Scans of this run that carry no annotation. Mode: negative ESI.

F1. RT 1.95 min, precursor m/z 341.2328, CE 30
ms2 = [
    (341.2307,100),
    (59.0138,80),
    (125.0244,73),
    (107.7166,61),
    (59.6584,61),
    (61.7171,58),
    (182.4201,56),
    (95.1996,53)
]

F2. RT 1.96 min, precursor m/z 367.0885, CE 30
ms2 = [
    (367.0890,100),
    (351.0596,20),
    (121.0295,18),
    (151.9785,14),
    (52.0577,13),
    (56.9609,13)
]

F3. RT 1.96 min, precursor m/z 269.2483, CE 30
ms2 = [
    (269.2484,100),
    (72.9931,20)
]

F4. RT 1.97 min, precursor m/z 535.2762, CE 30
ms2 = [
    (227.3544,100),
    (407.6475,98),
    (61.4305,90),
    (459.9423,89),
    (224.2034,84),
    (328.5350,82),
    (260.7485,79),
    (90.5250,79)
]

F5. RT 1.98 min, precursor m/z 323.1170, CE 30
ms2 = [
    (150.9893,100),
    (113.5768,25),
    (124.9366,24),
    (72.5352,24),
    (82.6392,22),
    (77.2076,21),
    (156.9259,20),
    (251.4420,19)
]

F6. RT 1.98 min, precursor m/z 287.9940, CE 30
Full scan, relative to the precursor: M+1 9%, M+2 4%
ms2 = [
    (59.0138,100),
    (227.9724,15),
    (203.9741,11),
    (269.2137,7)
]

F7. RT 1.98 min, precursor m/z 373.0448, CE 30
ms2 = [
    (357.0139,100),
    (59.0138,73),
    (225.0072,24),
    (87.0088,23)
]

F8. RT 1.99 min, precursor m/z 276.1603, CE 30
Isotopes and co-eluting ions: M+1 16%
ms2 = [
    (276.1600,100),
    (126.2482,16),
    (270.9335,13)
]

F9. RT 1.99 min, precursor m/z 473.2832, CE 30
ms2 = [
    (59.0137,100),
    (278.2212,66),
    (61.9884,44),
    (80.9164,29),
    (99.0446,27),
    (217.0026,23),
    (63.0470,21),
    (321.7173,21),
    (423.2943,21)
]

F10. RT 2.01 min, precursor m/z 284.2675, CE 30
ms2 = [
    (284.2674,100),
    (59.0138,13),
    (51.0166,10),
    (281.9510,8)
]

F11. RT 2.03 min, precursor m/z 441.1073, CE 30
ms2 = [
    (425.0767,100),
    (59.0139,34),
    (357.0149,19),
    (175.9852,13),
    (330.3354,12)
]

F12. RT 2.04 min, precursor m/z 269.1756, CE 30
ms2 = [
    (269.1785,100),
    (143.0718,65)
]

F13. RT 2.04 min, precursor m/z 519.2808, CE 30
ms2 = [
    (59.0140,100),
    (61.9883,84),
    (100.9334,51),
    (70.9239,47),
    (106.9543,44)
]

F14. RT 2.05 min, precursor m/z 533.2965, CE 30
ms2 = [
    (99.0454,100),
    (100.9336,97),
    (59.0136,94),
    (478.0432,81),
    (353.0305,78),
    (61.9885,76),
    (312.1785,73),
    (107.9421,71),
    (105.9299,66)
]

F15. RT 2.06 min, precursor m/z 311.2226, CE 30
ms2 = [
    (311.2230,100),
    (244.8007,30)
]

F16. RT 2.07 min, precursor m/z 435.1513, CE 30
ms2 = [
    (435.1512,100),
    (59.0138,23),
    (359.0182,10),
    (391.4519,9),
    (61.9881,9),
    (263.8322,9),
    (67.9164,7)
]

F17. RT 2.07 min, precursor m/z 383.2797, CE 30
ms2 = [
    (383.2764,100),
    (145.1146,60),
    (59.0137,60),
    (145.9948,49)
]

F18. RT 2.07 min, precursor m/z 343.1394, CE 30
ms2 = [
    (59.0139,100),
    (343.1367,59),
    (87.0090,42),
    (181.0889,34),
    (74.0671,33),
    (60.0568,32),
    (160.9405,31),
    (140.8328,30),
    (136.8430,28)
]

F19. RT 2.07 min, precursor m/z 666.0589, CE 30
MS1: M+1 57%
ms2 = [
    (666.0601,100),
    (74.0072,5),
    (230.2284,5),
    (100.9334,5),
    (383.9392,4)
]

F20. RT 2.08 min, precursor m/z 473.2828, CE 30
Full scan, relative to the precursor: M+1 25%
ms2 = [
    (473.2827,100),
    (59.0137,14),
    (87.0089,3),
    (78.9188,3),
    (57.0512,2)
]

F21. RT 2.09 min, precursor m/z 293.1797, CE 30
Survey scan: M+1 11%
ms2 = [
    (293.1786,100),
    (96.9600,8),
    (59.0137,6),
    (193.1598,3),
    (101.9042,3),
    (74.9730,3)
]

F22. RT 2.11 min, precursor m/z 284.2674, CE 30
ms2 = [
    (284.2672,100),
    (59.0138,16),
    (267.9413,10),
    (71.0828,9),
    (114.8576,9)
]

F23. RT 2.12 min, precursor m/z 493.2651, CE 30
ms2 = [
    (59.0140,100),
    (61.9883,48),
    (120.7417,37),
    (100.6380,36)
]

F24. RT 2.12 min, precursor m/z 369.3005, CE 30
ms2 = [
    (369.3044,100),
    (59.0138,55),
    (177.0948,47),
    (78.0796,22),
    (319.1821,21),
    (201.0868,20)
]

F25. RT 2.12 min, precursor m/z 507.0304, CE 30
ms2 = [
    (284.9745,100),
    (61.9884,34),
    (281.2474,30),
    (61.5183,13)
]

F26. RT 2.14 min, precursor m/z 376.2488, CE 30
ms2 = [
    (59.0139,100),
    (360.0109,47),
    (61.9883,33),
    (99.8670,27)
]

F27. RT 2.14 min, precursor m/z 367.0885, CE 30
ms2 = [
    (367.0895,100),
    (351.0590,15),
    (323.2597,10),
    (102.0469,8),
    (242.9474,8),
    (62.0096,8)
]

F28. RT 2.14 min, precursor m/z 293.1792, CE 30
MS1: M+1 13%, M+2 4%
ms2 = [
    (205.1418,100),
    (91.0225,93),
    (91.8471,90),
    (64.7130,88),
    (173.6986,88),
    (91.5687,85),
    (60.4291,85)
]

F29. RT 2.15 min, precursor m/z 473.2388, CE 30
ms2 = [
    (59.0137,100),
    (61.9883,19),
    (103.8510,19),
    (143.0729,18),
    (462.6581,17),
    (86.0837,15)
]

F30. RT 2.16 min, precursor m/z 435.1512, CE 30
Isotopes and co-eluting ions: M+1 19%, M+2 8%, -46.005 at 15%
ms2 = [
    (435.1510,100),
    (57.0348,7),
    (359.0119,7),
    (59.0140,6),
    (191.2108,4),
    (89.9465,4),
    (298.7610,4),
    (93.8663,4),
    (409.2096,3),
    (65.9824,3),
    (272.1801,3)
]

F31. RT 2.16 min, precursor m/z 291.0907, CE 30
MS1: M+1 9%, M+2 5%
ms2 = [
    (291.0905,100),
    (59.0139,33),
    (61.9884,24),
    (183.1082,13),
    (131.0852,12),
    (188.0270,12)
]

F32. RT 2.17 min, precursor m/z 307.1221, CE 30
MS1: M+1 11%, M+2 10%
ms2 = [
    (292.0924,100),
    (224.0283,30),
    (291.0915,11),
    (223.0290,10),
    (293.0894,7)
]

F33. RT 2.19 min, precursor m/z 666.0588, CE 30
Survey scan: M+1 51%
ms2 = [
    (666.0598,100),
    (74.0073,7),
    (289.6137,5),
    (100.4946,5),
    (425.4164,5),
    (164.7194,4)
]

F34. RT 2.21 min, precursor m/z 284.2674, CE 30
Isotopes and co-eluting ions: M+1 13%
ms2 = [
    (284.2680,100),
    (59.0141,14),
    (87.0092,13),
    (191.7974,10),
    (121.0302,8),
    (233.1439,8)
]

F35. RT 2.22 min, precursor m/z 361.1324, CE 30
ms2 = [
    (361.1322,100),
    (59.0139,53),
    (73.0297,12),
    (63.9983,9)
]

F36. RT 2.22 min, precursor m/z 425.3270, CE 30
ms2 = [
    (425.3296,100),
    (61.9881,38),
    (109.9223,38),
    (83.2048,35),
    (163.2440,34),
    (97.3540,34)
]

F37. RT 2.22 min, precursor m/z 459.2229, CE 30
ms2 = [
    (59.0139,100),
    (144.9079,30),
    (254.7681,23),
    (271.8147,21)
]

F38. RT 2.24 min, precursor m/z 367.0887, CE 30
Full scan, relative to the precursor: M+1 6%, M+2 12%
ms2 = [
    (367.0891,100),
    (351.0580,11),
    (59.0139,5)
]

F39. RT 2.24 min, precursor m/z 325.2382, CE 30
ms2 = [
    (325.2371,100),
    (262.2561,26)
]

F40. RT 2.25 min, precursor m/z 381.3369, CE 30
ms2 = [
    (381.3417,100),
    (217.0036,64),
    (59.0138,23),
    (122.9260,18),
    (225.9098,16)
]

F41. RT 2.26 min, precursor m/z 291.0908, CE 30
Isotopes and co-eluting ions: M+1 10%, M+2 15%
ms2 = [
    (291.0919,100),
    (59.0139,16),
    (79.9477,11),
    (158.2061,7),
    (91.0925,7)
]

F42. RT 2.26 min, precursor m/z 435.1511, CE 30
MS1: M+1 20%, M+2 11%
ms2 = [
    (435.1512,100),
    (59.0136,7),
    (359.0111,7),
    (419.1219,4),
    (97.0652,2)
]

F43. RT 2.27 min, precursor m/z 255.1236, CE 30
ms2 = [
    (255.1234,100),
    (92.9402,49)
]

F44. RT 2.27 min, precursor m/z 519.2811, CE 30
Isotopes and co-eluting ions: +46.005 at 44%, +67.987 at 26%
ms2 = [
    (59.0138,100),
    (61.9882,52),
    (154.1047,41),
    (89.0584,37)
]

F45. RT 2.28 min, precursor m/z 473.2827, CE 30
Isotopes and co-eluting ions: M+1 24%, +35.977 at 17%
ms2 = [
    (473.2825,100),
    (59.0136,22),
    (52.5874,5),
    (128.1172,4),
    (58.4378,4),
    (71.7784,3),
    (120.7464,3),
    (65.8718,3)
]

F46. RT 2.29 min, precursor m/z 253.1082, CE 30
ms2 = [
    (209.1551,100),
    (80.8388,23),
    (127.5434,22),
    (224.5717,21),
    (128.2954,21)
]

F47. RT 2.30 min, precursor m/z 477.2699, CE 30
ms2 = [
    (59.0138,100),
    (280.2374,80),
    (57.0346,42),
    (302.8677,36)
]

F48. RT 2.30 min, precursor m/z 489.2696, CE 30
ms2 = [
    (489.2746,100),
    (283.1127,58),
    (87.0092,58),
    (61.9884,54),
    (65.9513,49),
    (59.0137,46)
]

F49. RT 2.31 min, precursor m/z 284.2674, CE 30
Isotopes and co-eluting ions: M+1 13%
ms2 = [
    (284.2675,100),
    (59.0137,12),
    (110.8875,9)
]

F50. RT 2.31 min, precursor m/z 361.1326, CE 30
ms2 = [
    (361.1337,100),
    (59.0138,35),
    (57.0344,13),
    (87.0082,10),
    (69.9075,9),
    (51.9598,9)
]

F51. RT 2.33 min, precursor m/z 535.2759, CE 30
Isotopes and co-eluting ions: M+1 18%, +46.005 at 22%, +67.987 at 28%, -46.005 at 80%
ms2 = [
    (97.0662,100),
    (61.9884,98),
    (59.0141,93)
]

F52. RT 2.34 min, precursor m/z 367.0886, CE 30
ms2 = [
    (367.0889,100),
    (351.0577,8),
    (155.1740,5),
    (73.0306,4)
]

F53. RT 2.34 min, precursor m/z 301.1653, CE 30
ms2 = [
    (59.0139,100),
    (301.1623,56),
    (187.9443,19)
]

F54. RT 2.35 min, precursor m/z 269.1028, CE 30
ms2 = [
    (269.1052,100),
    (88.0201,94)
]

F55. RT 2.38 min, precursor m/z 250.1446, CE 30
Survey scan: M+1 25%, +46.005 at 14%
ms2 = [
    (250.1451,100),
    (69.3483,10),
    (72.8070,9),
    (57.3572,9)
]

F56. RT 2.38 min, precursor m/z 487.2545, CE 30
ms2 = [
    (59.0139,100),
    (369.9896,42),
    (262.1497,41),
    (75.0754,40),
    (344.8616,38)
]

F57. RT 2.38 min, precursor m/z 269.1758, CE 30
ms2 = [
    (269.1766,100),
    (225.2232,87)
]

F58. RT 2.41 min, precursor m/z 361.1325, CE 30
ms2 = [
    (59.0137,100),
    (361.1335,79),
    (157.9975,17),
    (67.9639,16)
]

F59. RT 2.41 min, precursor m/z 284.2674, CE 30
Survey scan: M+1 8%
ms2 = [
    (284.2671,100),
    (59.0140,16),
    (87.0088,12),
    (59.3485,9),
    (53.0863,9),
    (129.3866,9)
]

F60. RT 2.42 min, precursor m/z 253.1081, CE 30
ms2 = [
    (209.1543,100),
    (160.1033,22)
]

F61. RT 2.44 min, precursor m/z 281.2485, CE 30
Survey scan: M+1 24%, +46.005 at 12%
ms2 = [
    (281.2487,100),
    (93.0777,1)
]

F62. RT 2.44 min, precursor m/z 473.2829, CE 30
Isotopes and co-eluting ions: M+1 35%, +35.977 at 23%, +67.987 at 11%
ms2 = [
    (473.2827,100),
    (59.0138,17),
    (87.0087,3),
    (101.9953,3),
    (264.2205,3)
]

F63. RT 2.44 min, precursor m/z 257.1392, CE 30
ms2 = [
    (257.1410,100),
    (87.0086,47),
    (153.0932,39),
    (83.0504,29),
    (233.9665,28)
]

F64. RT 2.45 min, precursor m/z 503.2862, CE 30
ms2 = [
    (59.0138,100),
    (279.2343,74),
    (61.9884,70),
    (82.0640,63)
]

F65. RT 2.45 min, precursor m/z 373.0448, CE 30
ms2 = [
    (357.0146,100),
    (59.0140,92),
    (87.0090,26),
    (336.4525,18)
]

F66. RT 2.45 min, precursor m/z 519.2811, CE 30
ms2 = [
    (59.0139,100),
    (128.5544,53),
    (248.5623,50),
    (225.3832,50),
    (151.4527,47),
    (60.7631,47),
    (71.3537,46),
    (84.2394,46),
    (207.1196,44)
]

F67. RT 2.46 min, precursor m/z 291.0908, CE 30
ms2 = [
    (291.0934,100),
    (59.0139,52),
    (64.6762,30),
    (151.7524,30),
    (118.7129,30),
    (71.5721,29),
    (61.9885,29),
    (50.3632,27),
    (69.4369,26)
]

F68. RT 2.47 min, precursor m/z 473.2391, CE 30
ms2 = [
    (59.0137,100),
    (87.0084,29),
    (54.0725,23)
]

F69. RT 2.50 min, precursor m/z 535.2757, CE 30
ms2 = [
    (61.9884,100),
    (59.0138,90),
    (244.8005,86),
    (311.2362,85),
    (199.8217,68)
]

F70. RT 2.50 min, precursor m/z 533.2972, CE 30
ms2 = [
    (152.9959,100),
    (59.0137,46),
    (87.0088,46),
    (61.9884,39),
    (282.2550,38)
]

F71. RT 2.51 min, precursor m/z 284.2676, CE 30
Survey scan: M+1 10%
ms2 = [
    (284.2676,100),
    (59.0140,13),
    (51.9454,11),
    (178.9028,11),
    (96.0614,10)
]

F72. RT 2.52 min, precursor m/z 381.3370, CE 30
ms2 = [
    (381.3411,100),
    (217.0019,64),
    (74.9620,16),
    (121.0295,15),
    (59.0135,15),
    (152.1520,14),
    (83.0413,12)
]

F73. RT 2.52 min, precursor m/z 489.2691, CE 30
ms2 = [
    (87.0088,100),
    (59.0140,94),
    (61.9881,49),
    (65.9024,48),
    (90.9433,45),
    (358.7200,45),
    (159.8965,43)
]

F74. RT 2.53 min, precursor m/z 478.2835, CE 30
ms2 = [
    (61.9885,100),
    (281.2401,50),
    (373.3528,48),
    (59.0139,47),
    (335.7751,42),
    (273.9515,41),
    (392.6860,40),
    (391.0369,37)
]

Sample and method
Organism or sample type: Caenorhabditis elegans
Mass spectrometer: Thermo Orbitrap ID-X Tribrid
Run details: material: whole worms (day 1 adults); time: day 1 adult; method: negative mode lipidomics, C18; genotype: osm-8(dr170) mutant; medium: NGM plates with OP50, 51 mM NaCl; sample source: C.Elegans tissue
Study: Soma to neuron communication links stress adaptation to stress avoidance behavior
